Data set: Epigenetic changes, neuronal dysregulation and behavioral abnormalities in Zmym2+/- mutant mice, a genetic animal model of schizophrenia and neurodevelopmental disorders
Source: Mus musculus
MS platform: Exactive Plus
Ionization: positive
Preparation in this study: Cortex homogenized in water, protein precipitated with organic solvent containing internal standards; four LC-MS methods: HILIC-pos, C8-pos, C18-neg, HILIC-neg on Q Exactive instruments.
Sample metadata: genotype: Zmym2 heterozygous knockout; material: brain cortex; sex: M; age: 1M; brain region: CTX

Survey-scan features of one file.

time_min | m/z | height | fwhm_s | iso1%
9.21 | 746.606 | 6.9e7 | 4 | 46
9.21 | 562.520 | 1.8e6 | 3 | 44
9.21 | 553.459 | 7.9e5 | 2 | 36
9.22 | 548.504 | 1.9e7 | 6 | 38
9.22 | 790.560 | 1.0e7 | 4 | 48
9.22 | 724.526 | 2.2e6 | 5 | 41
9.22 | 812.544 | 1.7e6 | 3 | 43
9.22 | 475.415 | 1.4e6 | 4 | 37
9.22 | 703.547 | 1.1e7 | 4 | 36
9.22 | 744.590 | 6.5e6 | 4 | 42
9.24 | 762.601 | 6.2e8 | 4 | 47
9.24 | 702.543 | 2.4e7 | 4 | -
9.24 | 773.590 | 2.4e6 | 4 | 94
9.24 | 721.558 | 1.2e6 | 4 | 23
9.24 | 705.560 | 1.0e6 | 5 | -
9.25 | 784.582 | 1.9e7 | 5 | 48
9.25 | 820.657 | 9.2e5 | 4 | -
9.25 | 814.623 | 2.5e6 | 4 | 29
9.25 | 763.662 | 9.9e5 | 4 | -
9.25 | 720.554 | 2.3e6 | 4 | -
9.26 | 785.084 | 1.3e6 | 3 | -
9.26 | 801.620 | 8.7e5 | 5 | -
9.26 | 752.559 | 2.6e7 | 3 | 51
9.27 | 840.575 | 5.7e6 | 3 | 53
9.27 | 774.542 | 2.9e6 | 3 | 44
9.27 | 680.480 | 9.9e6 | 4 | 54
9.27 | 660.556 | 2.6e6 | 4 | 44
9.27 | 800.613 | 1.4e6 | 9 | -
9.27 | 869.561 | 1.2e6 | 2 | 45
9.27 | 685.436 | 1.1e6 | 3 | 43
9.27 | 782.651 | 1.0e6 | 3 | 45
9.28 | 663.454 | 2.1e7 | 4 | 47
9.28 | 694.496 | 3.3e6 | 3 | 48
9.28 | 781.619 | 1.6e6 | 3 | 40
9.28 | 721.507 | 1.1e6 | 4 | 52
9.28 | 804.631 | 7.9e5 | 2 | 57
9.29 | 796.621 | 1.4e6 | 3 | 53
9.29 | 795.572 | 3.1e6 | 4 | 32
9.30 | 759.638 | 3.5e7 | 3 | 51
9.30 | 794.569 | 6.2e6 | 4 | -
9.31 | 776.559 | 1.3e8 | 3 | 50
9.31 | 798.540 | 9.9e6 | 4 | 53
9.31 | 586.541 | 4.1e6 | 3 | 42
9.31 | 818.605 | 1.7e6 | 3 | 51
9.31 | 781.580 | 1.2e6 | 4 | 57
9.31 | 313.273 | 1.0e6 | 3 | 21
9.31 | 551.502 | 9.7e5 | 5 | 40
9.32 | 862.632 | 1.8e6 | 3 | 57
9.33 | 838.631 | 7.2e6 | 3 | 56
9.33 | 820.621 | 2.1e6 | 3 | 48
9.33 | 800.549 | 1.9e6 | 5 | -
9.33 | 770.606 | 1.4e6 | 4 | 57
9.33 | 824.616 | 8.2e5 | 3 | -
9.34 | 772.621 | 2.7e6 | 4 | 45
9.34 | 728.559 | 1.7e7 | 4 | 51
9.34 | 779.576 | 5.2e6 | 9 | -
9.34 | 750.541 | 1.6e6 | 3 | 46
9.36 | 811.101 | 8.0e5 | 6 | -
9.36 | 780.584 | 1.6e6 | 9 | -
9.37 | 791.625 | 1.5e7 | 5 | 16
9.37 | 799.604 | 1.7e6 | 6 | 116
9.38 | 788.616 | 6.2e8 | 5 | 49
9.38 | 746.570 | 1.6e7 | 4 | 47
9.38 | 752.559 | 4.7e7 | 4 | 49
9.38 | 794.604 | 1.0e6 | 4 | 48
9.39 | 774.541 | 3.7e6 | 5 | 48
9.39 | 785.654 | 1.1e6 | 4 | 45
9.40 | 808.665 | 1.0e6 | 3 | 65
9.41 | 838.632 | 3.0e7 | 3 | 50
9.41 | 796.585 | 3.0e7 | 3 | 53
9.41 | 826.573 | 8.6e5 | 7 | 62
9.41 | 818.567 | 2.8e6 | 3 | 53
9.41 | 576.572 | 1.6e6 | 4 | 44
9.42 | 594.582 | 4.9e6 | 3 | 43
9.42 | 860.615 | 1.5e6 | 3 | 51
9.43 | 616.564 | 1.4e6 | 3 | 46
9.43 | 895.575 | 1.3e6 | 4 | 50
9.44 | 612.557 | 7.0e6 | 3 | 44
9.44 | 626.572 | 1.0e6 | 4 | 46
9.44 | 716.559 | 1.0e6 | 3 | 43
9.45 | 617.512 | 2.7e6 | 3 | 46
9.45 | 814.632 | 2.9e7 | 4 | 53
9.45 | 776.615 | 2.9e6 | 4 | 46
9.45 | 836.613 | 2.3e6 | 4 | 55
9.45 | 772.585 | 2.2e6 | 4 | 46
9.45 | 805.679 | 2.6e6 | 4 | 50
9.46 | 864.648 | 1.1e6 | 5 | 63
9.48 | 800.661 | 2.5e7 | 4 | 52
9.48 | 782.650 | 6.4e6 | 4 | 52
9.49 | 822.643 | 3.1e7 | 4 | 51
9.49 | 811.668 | 3.6e6 | 4 | 59
9.50 | 620.597 | 8.8e5 | 4 | 45
9.50 | 831.698 | 1.3e6 | 5 | 51
9.51 | 686.572 | 2.1e6 | 4 | 48
9.51 | 691.527 | 1.0e6 | 3 | 45
9.53 | 746.606 | 4.1e6 | 3 | 48
9.53 | 808.666 | 2.8e6 | 3 | 55
9.53 | 755.578 | 1.6e6 | 4 | 26
9.53 | 826.677 | 1.1e7 | 3 | 50
9.53 | 704.559 | 3.7e6 | 3 | 43
9.54 | 748.622 | 2.1e7 | 3 | 47
9.54 | 848.658 | 1.9e7 | 3 | 54
9.54 | 770.603 | 1.7e6 | 3 | 48
9.54 | 864.632 | 1.0e6 | 2 | 45
9.54 | 803.636 | 1.3e6 | 6 | 29
9.55 | 562.520 | 9.2e5 | 67 | -
9.55 | 778.574 | 3.0e6 | 4 | 50
9.55 | 890.638 | 2.6e6 | 3 | 56
9.55 | 810.680 | 1.6e6 | 4 | -
9.55 | 643.527 | 9.8e5 | 5 | -
9.57 | 802.632 | 2.7e6 | 6 | -
9.57 | 638.572 | 2.0e6 | 5 | 44
9.57 | 822.601 | 1.4e6 | 3 | 51
9.57 | 628.552 | 9.6e5 | 5 | 43
9.57 | 662.572 | 3.2e7 | 3 | 46
9.57 | 667.527 | 2.1e7 | 3 | -
9.57 | 676.588 | 8.4e6 | 4 | -
9.57 | 804.590 | 1.3e6 | 4 | 54
9.57 | 645.546 | 8.1e5 | 3 | 43
9.58 | 683.501 | 2.3e6 | 3 | 45
9.58 | 341.305 | 1.0e6 | 3 | 22
9.58 | 668.531 | 9.0e6 | 3 | 24
9.58 | 677.591 | 3.9e6 | 4 | 24
9.59 | 840.647 | 1.3e6 | 10 | 54
9.60 | 684.203 | 9.5e6 | 3 | 64
9.60 | 864.649 | 1.4e6 | 6 | 62
9.61 | 806.649 | 1.2e7 | 3 | 55
9.61 | 824.658 | 7.5e6 | 3 | 49
9.61 | 784.667 | 6.5e6 | 4 | 50
9.61 | 802.677 | 4.7e6 | 3 | 51
9.61 | 767.602 | 1.3e6 | 3 | 45
9.61 | 593.599 | 4.2e6 | 4 | 38
9.62 | 646.614 | 1.4e6 | 4 | 47
9.64 | 730.575 | 2.4e7 | 4 | 46
9.64 | 752.557 | 3.3e6 | 4 | 43
9.64 | 772.622 | 3.3e6 | 4 | 54
9.65 | 790.633 | 1.8e7 | 3 | 48
9.65 | 812.615 | 1.2e6 | 4 | 50
9.66 | 774.637 | 5.4e6 | 5 | 49
9.66 | 812.689 | 3.9e6 | 4 | -
9.66 | 793.674 | 1.5e6 | 4 | 32
9.66 | 679.431 | 1.3e6 | 4 | -
9.67 | 810.682 | 2.5e7 | 4 | 54
9.67 | 802.573 | 3.2e6 | 4 | 51
9.68 | 832.664 | 2.7e7 | 5 | 55
9.68 | 780.591 | 2.3e7 | 4 | 50
9.68 | 792.672 | 2.6e6 | 4 | -
9.68 | 848.635 | 1.4e6 | 4 | 51
9.68 | 813.691 | 9.7e5 | 3 | -
9.68 | 841.724 | 9.1e5 | 3 | -
9.69 | 814.677 | 6.6e6 | 3 | 56
9.69 | 796.666 | 1.8e6 | 3 | 53
9.69 | 836.659 | 1.0e7 | 3 | 53
9.70 | 579.535 | 1.7e6 | 4 | 42
9.71 | 866.664 | 3.9e6 | 3 | 58
9.72 | 756.591 | 6.4e6 | 4 | 49
9.72 | 804.590 | 2.0e6 | 4 | 57
9.72 | 824.617 | 1.6e6 | 3 | 51
9.72 | 809.612 | 8.3e5 | 3 | -
9.73 | 628.588 | 1.3e6 | 5 | 41
9.73 | 778.573 | 1.0e6 | 4 | 46
9.73 | 816.649 | 2.1e7 | 6 | 52
9.73 | 839.634 | 1.2e6 | 6 | -
9.74 | 787.669 | 7.4e6 | 3 | 52
9.74 | 614.573 | 3.0e6 | 5 | 46
9.74 | 774.601 | 2.0e6 | 4 | 52
9.74 | 619.528 | 2.8e6 | 5 | 41
9.74 | 838.630 | 2.0e6 | 7 | -
9.74 | 786.682 | 1.3e6 | 3 | -
9.75 | 808.664 | 3.0e6 | 3 | 45
9.78 | 813.685 | 1.7e7 | 3 | 53
9.78 | 835.665 | 2.9e6 | 3 | -
9.82 | 820.664 | 4.8e6 | 3 | 51
9.82 | 798.682 | 1.9e6 | 3 | 49
9.82 | 806.607 | 1.8e6 | 4 | 56
9.82 | 838.674 | 1.3e6 | 3 | 52
9.82 | 816.691 | 8.3e5 | 5 | 40
9.85 | 644.596 | 1.0e6 | 3 | 49
9.86 | 842.664 | 4.9e6 | 6 | 53
9.86 | 645.543 | 3.8e6 | 3 | 43
9.86 | 622.614 | 1.3e6 | 4 | 45
9.86 | 846.680 | 1.2e6 | 3 | 53
9.86 | 640.588 | 3.7e6 | 4 | 43
9.87 | 654.603 | 1.5e6 | 3 | 48
9.88 | 866.649 | 1.7e6 | 6 | 55
9.88 | 833.711 | 1.6e6 | 3 | 56
9.89 | 850.674 | 3.4e7 | 5 | 53
9.89 | 828.693 | 2.4e7 | 4 | 52
9.89 | 810.682 | 6.0e6 | 4 | 54
9.89 | 859.734 | 1.2e6 | 3 | 58
9.90 | 648.629 | 7.0e6 | 3 | 45
9.91 | 630.618 | 1.6e6 | 3 | 45
9.91 | 853.684 | 1.2e6 | 5 | -
9.91 | 671.615 | 1.4e6 | 4 | -
9.93 | 670.612 | 2.9e6 | 4 | -
9.94 | 776.653 | 1.3e6 | 4 | 47
9.94 | 732.590 | 1.1e6 | 3 | 49
9.94 | 656.583 | 9.2e5 | 10 | 45
9.94 | 876.690 | 7.9e5 | 5 | 64
9.95 | 801.685 | 1.1e6 | 4 | 56
